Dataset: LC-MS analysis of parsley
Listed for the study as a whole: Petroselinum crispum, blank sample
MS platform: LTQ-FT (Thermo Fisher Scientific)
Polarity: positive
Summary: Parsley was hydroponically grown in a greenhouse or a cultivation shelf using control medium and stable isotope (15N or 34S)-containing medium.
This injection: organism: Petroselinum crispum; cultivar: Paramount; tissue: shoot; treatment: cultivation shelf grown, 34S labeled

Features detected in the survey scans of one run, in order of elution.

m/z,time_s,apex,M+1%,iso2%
287.1287,4510,1.6e4,-,-
465.1162,4510,1.5e4,57,-
878.2350,4512,6.2e4,109,-
584.1613,4512,5.8e4,33,-
590.2031,4512,3.9e4,27,-
476.6096,4512,3.0e4,83,-
620.6377,4512,2.8e4,61,-
581.5062,4512,2.7e4,-,-
613.8110,4512,2.7e4,-,-
964.8177,4512,2.5e4,-,-
288.5462,4512,2.5e4,-,-
552.4313,4512,2.3e4,-,-
962.2385,4512,2.3e4,-,-
690.5330,4512,2.3e4,-,-
519.2098,4512,2.2e4,25,-
526.1263,4512,2.2e4,-,-
967.4110,4512,2.0e4,-,-
592.1325,4512,1.9e4,75,-
1120.6040,4512,1.8e4,-,-
516.9726,4512,1.8e4,-,-
1124.1037,4512,1.8e4,-,-
469.0467,4512,1.6e4,-,-
959.6730,4512,1.6e4,-,-
1127.6243,4512,1.6e4,-,-
290.0991,4512,1.6e4,-,-
742.6796,4512,1.5e4,-,-
593.1531,4514,1.2e5,7,22
479.1090,4514,8.3e4,-,-
479.5928,4514,6.5e4,45,-
602.1331,4514,3.8e4,51,-
499.1209,4514,3.0e4,-,-
286.0839,4514,2.4e4,-,-
284.2345,4514,1.5e4,-,-
622.2391,4516,2.7e4,-,-
581.4938,4516,2.2e4,-,-
613.7979,4518,2.5e4,-,-
552.4199,4518,2.2e4,-,-
690.5183,4518,2.1e4,-,-
526.1085,4518,2.0e4,-,-
649.8918,4518,1.8e4,-,-
480.3618,4518,1.6e4,-,-
678.1752,4520,6.0e4,70,-
517.1862,4522,1.0e5,25,-
767.2109,4522,6.0e4,34,-
813.2311,4522,5.3e4,85,-
355.0780,4522,4.8e4,5,-
751.2370,4522,4.1e4,34,-
821.2171,4522,3.9e4,78,-
711.2447,4522,1.9e4,37,-
323.1281,4522,1.7e4,-,-
613.8080,4522,1.6e4,-,-
220.1698,4526,3.4e4,-,-
607.3485,4533,1.7e4,35,-
253.0861,4537,3.1e4,-,-
449.2541,4537,2.7e4,16,-
327.2715,4537,2.3e4,17,-
615.4047,4540,8.1e4,34,5
679.3895,4544,1.0e5,27,5
696.4162,4544,8.0e4,25,4
661.3793,4544,4.7e4,26,5
499.3268,4544,2.9e4,25,-
355.2846,4544,2.8e4,16,-
717.3458,4544,1.7e4,26,-
402.3576,4549,6.0e4,18,-
221.1728,4558,1.1e5,7,-
591.2219,4576,5.3e4,26,6
715.2738,4576,3.0e4,34,7
253.0861,4583,2.1e4,-,-
186.1854,4585,3.3e4,-,-
327.0085,4598,1.6e4,7,80
186.1853,4601,7.6e4,8,-
341.2509,4601,2.1e4,16,-
343.2665,4603,1.7e4,-,-
529.2782,4608,5.3e4,23,3
524.3230,4608,2.7e4,24,4
495.1633,4608,1.8e4,19,-
545.2522,4611,6.8e4,25,5
490.2083,4611,4.8e4,17,-
373.1288,4611,4.5e4,14,-
511.1378,4611,3.7e4,16,4
518.3110,4616,2.1e4,27,4
341.2512,4621,2.3e4,13,-
253.0863,4624,2.1e4,-,-
679.3910,4634,2.0e4,27,8
696.4175,4636,3.2e4,22,6
327.2533,4639,5.2e4,13,-
545.3856,4639,5.1e4,28,4
527.2625,4639,2.8e4,18,-
471.2954,4641,1.0e5,16,-
506.3327,4641,8.3e4,22,2
489.3062,4641,2.1e4,19,-
520.2679,4641,1.7e4,19,-
194.0939,4646,5.2e4,-,-
287.0916,4649,5.9e4,-,-
194.0938,4652,6.1e4,8,-
209.1174,4652,3.9e4,10,-
1116.8017,4660,1.7e4,-,-
1102.7533,4663,6.7e4,12,-
1469.4290,4663,5.8e4,331,-
1102.5023,4663,4.7e4,113,-
1116.3003,4663,3.6e4,22,-
1116.0500,4663,2.1e4,111,-
337.2743,4678,7.3e4,18,-
397.1783,4678,3.2e4,-,-
955.5831,4681,8.1e4,36,7
836.5112,4686,5.5e4,35,6
381.2044,4688,1.2e5,18,2
397.1784,4688,1.0e5,15,4
376.2493,4688,1.9e4,18,-
739.4211,4690,5.5e4,33,6
771.3576,4690,1.7e4,34,-
390.2650,4693,2.6e4,17,-
357.2069,4693,2.2e4,18,11
440.2782,4698,4.5e4,12,-
341.2512,4705,2.8e4,-,-
232.1700,4708,1.6e4,12,-
327.2718,4711,3.4e4,5,-
193.1225,4711,1.8e4,-,-
193.1224,4716,5.7e4,-,-
435.2747,4716,3.7e4,16,-
193.1224,4726,8.7e4,9,-
331.2845,4731,8.4e4,15,1
693.3463,4731,7.9e4,24,3
475.3271,4731,6.6e4,20,-
677.3726,4733,4.6e4,22,3
493.3376,4733,4.0e4,17,-
485.2884,4741,4.1e4,16,-
287.0919,4741,2.7e4,-,-
494.3255,4741,2.1e4,18,-
358.3691,4754,2.8e4,14,-
955.5848,4761,1.4e5,45,7
337.2749,4761,1.5e4,17,-
599.4101,4778,1.1e5,41,6
235.1889,4778,1.5e4,-,-
374.3629,4786,1.8e4,25,-
235.1886,4793,1.0e5,5,-
467.3626,4795,1.2e5,27,4
353.2689,4828,1.3e5,18,-
553.2785,4828,7.8e4,23,4
515.3228,4828,2.5e4,23,-
327.2324,4830,5.1e4,19,-
537.3049,4830,3.2e4,20,-
200.2012,4833,2.2e4,-,-
327.2718,4836,4.3e4,-,-
341.2512,4836,3.1e4,-,-
469.3170,4841,1.6e4,26,-
672.4176,4843,9.4e4,30,4
655.3914,4843,6.2e4,24,4
331.2848,4843,3.3e4,12,-
677.3735,4843,2.2e4,26,6
493.3381,4843,2.1e4,18,-
200.2011,4847,7.0e4,8,-
693.3475,4847,3.2e4,20,3
1039.6815,4867,1.8e4,44,12
204.1021,4887,3.6e4,-,-
430.3898,4892,2.3e4,20,-
555.5125,4892,1.9e4,-,-
324.2076,4895,2.6e4,-,-
738.5087,4897,7.8e4,32,6
287.0919,4897,2.2e4,-,-
359.2618,4897,1.5e4,20,-
327.2717,4899,1.0e5,17,2
341.2512,4899,6.5e4,-,-
353.2690,4899,5.5e4,14,-
343.2668,4899,3.9e4,13,-
643.5885,4899,3.8e4,31,7
666.6046,4899,3.2e4,31,6
345.2826,4899,1.5e4,25,-
639.5574,4899,1.5e4,31,-
454.2933,4901,1.3e5,15,1
651.1567,4901,9.7e4,21,4
633.4161,4901,3.7e4,29,6
786.4279,4901,2.6e4,-,-
193.0862,4901,2.2e4,9,-
599.4105,4901,2.1e4,36,7
515.3226,4901,1.9e4,21,-
607.1669,4901,1.7e4,32,-
532.3492,4901,1.7e4,21,-
204.1021,4906,5.8e4,9,-
323.1283,4910,2.8e4,19,-
246.1857,4920,3.3e4,12,-
251.2010,4936,3.2e4,-,-
1136.3291,4936,2.5e4,8,-
435.2661,4936,1.6e4,-,-
203.0343,4944,2.7e4,-,-
455.2416,4946,1.3e5,19,-
271.0970,4946,1.1e5,11,-
903.4629,4946,2.6e4,39,15
919.4335,4946,2.5e4,36,22
251.2012,4949,6.0e4,12,-
433.2500,4949,3.6e4,29,-
269.2119,4949,2.0e4,-,-
528.1831,4949,1.7e4,22,-
859.4122,4953,6.2e4,32,32
767.4546,4957,6.4e4,32,7
443.1852,4957,1.7e4,18,-
520.3257,4960,1.4e5,27,6
395.2206,4960,1.4e5,17,-
371.2230,4960,8.8e4,10,18
353.2124,4960,4.1e4,19,18
404.2813,4960,3.5e4,22,-
598.3206,4960,2.4e4,-,-
387.2181,4960,2.1e4,24,-
390.2647,4960,2.1e4,29,-
369.2075,4960,2.0e4,20,17
393.2053,4960,1.8e4,22,24
372.2266,4962,1.5e4,-,-
558.2988,4964,2.5e4,25,-
287.2127,4966,2.9e4,14,-
1135.3298,4975,2.1e4,-,-
1135.6622,4986,5.5e4,109,-
450.2865,4999,1.1e5,24,2
455.2424,4999,6.1e4,14,1
464.3023,4999,2.2e4,20,-
251.2012,4999,1.7e4,14,-
434.2633,5001,3.8e4,6,-
454.3009,5001,2.5e4,24,-
277.2169,5003,5.7e4,14,-
464.3027,5006,1.8e4,-,-
313.2748,5008,2.1e4,11,-
341.2515,5020,3.6e4,13,-
443.3017,5040,2.5e4,16,-
381.1836,5045,2.6e4,14,4
522.2838,5047,1.2e5,23,2
517.3539,5047,3.4e4,24,-
714.4447,5047,2.7e4,25,4
480.3096,5055,5.9e4,16,-
1072.5987,5106,1.6e4,-,-
257.1541,5117,2.0e4,14,-
341.2513,5131,2.3e4,-,-
534.3648,5136,5.8e4,19,2
499.3275,5136,5.2e4,17,-
555.2942,5136,3.9e4,20,3
355.2850,5136,3.1e4,12,-
341.2512,5152,1.8e4,-,-
496.3407,5177,1.2e5,22,1
395.2436,5177,6.0e4,16,-
441.2857,5177,3.4e4,16,-
479.2421,5177,2.0e4,16,3
458.3126,5180,3.0e4,13,-
341.2515,5180,2.1e4,-,-
203.0341,5188,1.6e4,-,-
1072.8495,5193,1.5e4,-,-
272.1001,5196,3.3e4,-,-
695.2031,5208,9.1e4,34,-
351.5203,5208,1.9e4,34,-
560.6606,5210,7.8e4,9,3
453.6141,5210,6.7e4,45,-
561.1625,5210,2.4e4,-,-
597.7448,5210,2.0e4,51,-
293.2113,5210,1.8e4,20,-
583.3814,5213,3.2e4,29,8
911.3696,5213,3.1e4,50,17
541.1857,5213,2.3e4,30,-
695.7048,5215,6.7e4,46,-
567.6472,5215,3.2e4,-,-
552.1705,5215,2.0e4,101,-
534.3638,5215,1.8e4,27,-
560.1587,5217,1.2e5,-,-
597.3609,5219,2.0e4,35,9
526.3683,5219,1.7e4,46,-
485.3413,5221,1.2e5,29,3
284.2010,5221,6.5e4,15,-
727.5080,5221,3.0e4,42,10
503.3521,5221,2.9e4,29,-
544.3788,5221,2.6e4,35,-
467.3310,5223,2.4e4,30,-
203.0340,5230,1.3e5,-,-
259.1696,5235,2.0e4,15,-
325.2379,5238,1.6e4,14,-
357.2431,5268,5.2e4,18,-
279.2323,5271,9.1e4,14,1
557.4578,5271,2.8e4,29,5
245.1177,5271,1.7e4,10,-
548.3363,5274,1.6e4,25,-
546.3202,5276,1.2e5,26,2
327.2718,5276,6.8e4,-,-
580.3264,5276,4.8e4,21,2
341.2515,5276,1.9e4,-,-
327.2724,5284,6.9e4,-,-
523.2346,5284,2.2e4,20,-
327.0791,5301,2.7e4,12,-
354.3198,5301,1.5e4,14,-
518.3251,5321,1.8e4,28,-
277.1444,5323,6.3e4,12,-
658.4212,5323,3.6e4,25,5
574.3211,5323,2.3e4,15,-
679.3510,5323,2.1e4,29,-
506.3269,5325,1.1e5,22,2
623.3836,5325,3.3e4,23,-
605.3729,5325,2.7e4,22,6
534.2989,5328,5.7e4,16,4
262.2175,5345,1.7e4,13,-
395.2446,5345,1.6e4,16,-
468.3108,5352,1.9e4,10,-
825.3739,5358,1.2e5,43,6
282.2801,5363,1.8e4,-,-
546.3212,5376,4.6e4,18,-
327.2721,5379,7.3e4,-,-
282.2800,5379,2.0e4,-,-
510.3657,5387,2.3e4,14,-
341.2518,5387,1.7e4,-,-
531.2951,5390,2.2e4,15,-
235.1696,5413,7.9e4,12,-
357.2043,5413,6.8e4,15,-
419.2914,5413,6.6e4,18,2
366.2647,5413,3.2e4,13,-
352.2489,5416,6.8e4,17,-
691.4200,5416,3.5e4,28,4
295.2274,5416,2.3e4,-,-
217.1591,5416,1.7e4,12,-
707.3947,5416,1.6e4,28,-
279.1598,5424,1.5e4,12,-
726.4455,5434,4.9e4,26,3
389.2124,5434,1.9e4,15,-
747.3753,5437,3.2e4,24,5
529.3547,5437,1.8e4,24,-
282.2799,5442,2.7e4,-,-
282.2799,5450,3.5e4,12,-
428.3387,5453,2.5e4,17,-
327.2722,5456,7.7e4,-,-
354.3199,5461,1.7e4,14,-
295.2274,5466,6.5e4,14,-
277.2169,5466,4.0e4,11,-
909.4668,5477,1.8e4,39,11
888.5374,5483,5.4e4,32,-
679.3493,5485,3.6e4,18,-
673.4349,5485,1.9e4,26,5
658.4195,5488,5.2e4,24,-
599.4120,5490,7.0e4,35,6
565.4067,5490,6.3e4,32,3
617.4230,5490,4.4e4,-,-
651.4289,5490,3.0e4,26,6
635.4336,5490,2.4e4,24,5
615.4076,5490,1.8e4,32,5
581.4018,5490,1.8e4,29,35
282.2800,5501,2.8e4,11,-
377.1033,5501,2.4e4,14,-
684.4354,5517,4.6e4,24,4
705.3647,5517,4.5e4,23,3
487.3437,5517,2.1e4,20,-
327.2723,5519,7.8e4,-,-
536.2665,5538,1.6e4,28,-
1072.9068,5552,8.9e4,161,-
423.3638,5566,3.0e4,21,-
441.3745,5569,1.8e4,21,-
1078.2401,5572,2.5e4,188,-
327.2724,5613,8.3e4,-,-
827.3906,5621,4.5e4,23,4
633.4185,5626,2.4e4,-,-
421.3179,5626,1.5e4,14,-
565.4071,5628,6.3e4,28,4
651.4294,5628,4.0e4,26,4
615.4081,5628,2.7e4,-,-
581.4023,5628,1.9e4,29,24
599.4121,5631,1.1e5,42,2
601.4281,5631,9.7e4,40,4
657.4163,5631,2.3e4,30,-
673.3908,5633,4.6e4,27,-
351.1604,5641,3.7e4,15,-
469.3177,5646,1.3e5,19,1
507.2739,5646,1.1e5,20,4
405.2650,5646,6.6e4,15,-
491.3003,5646,3.3e4,15,-
387.2547,5646,1.7e4,16,-
421.2026,5651,6.2e4,17,-
190.0504,5656,1.9e4,8,-
721.3828,5671,2.1e4,-,-
477.1571,5676,1.8e4,16,-
704.4105,5679,5.1e4,13,-
217.0503,5681,2.3e4,8,-
703.4065,5686,1.4e5,-,-
712.4683,5686,1.7e4,29,-
287.0923,5700,3.6e4,-,-
657.4167,5702,2.5e4,24,5
287.0923,5705,4.5e4,9,-
673.3908,5708,5.2e4,30,2
600.4162,5713,3.9e4,10,-
731.3812,5720,8.8e4,32,3
402.2656,5720,5.9e4,17,-
693.4248,5720,4.9e4,26,5
531.3706,5720,3.7e4,22,-
763.4226,5720,3.0e4,30,-
513.3602,5720,2.6e4,22,4
675.4141,5720,1.9e4,28,-
710.4511,5723,1.2e5,37,3
383.2596,5730,3.2e4,17,-
601.4280,5735,1.2e5,40,4
604.3514,5740,6.0e4,19,2
565.4071,5740,5.0e4,28,4
423.2761,5740,2.0e4,13,-
625.2811,5740,1.6e4,22,-
703.4073,5776,2.0e4,27,6
501.3603,5776,1.5e4,22,-
719.3813,5779,9.8e4,31,3
645.4043,5779,1.7e4,25,-
590.3852,5784,1.8e4,22,-
326.2127,5784,1.7e4,15,-
500.3603,5794,8.2e4,16,-
521.2897,5794,5.6e4,22,3
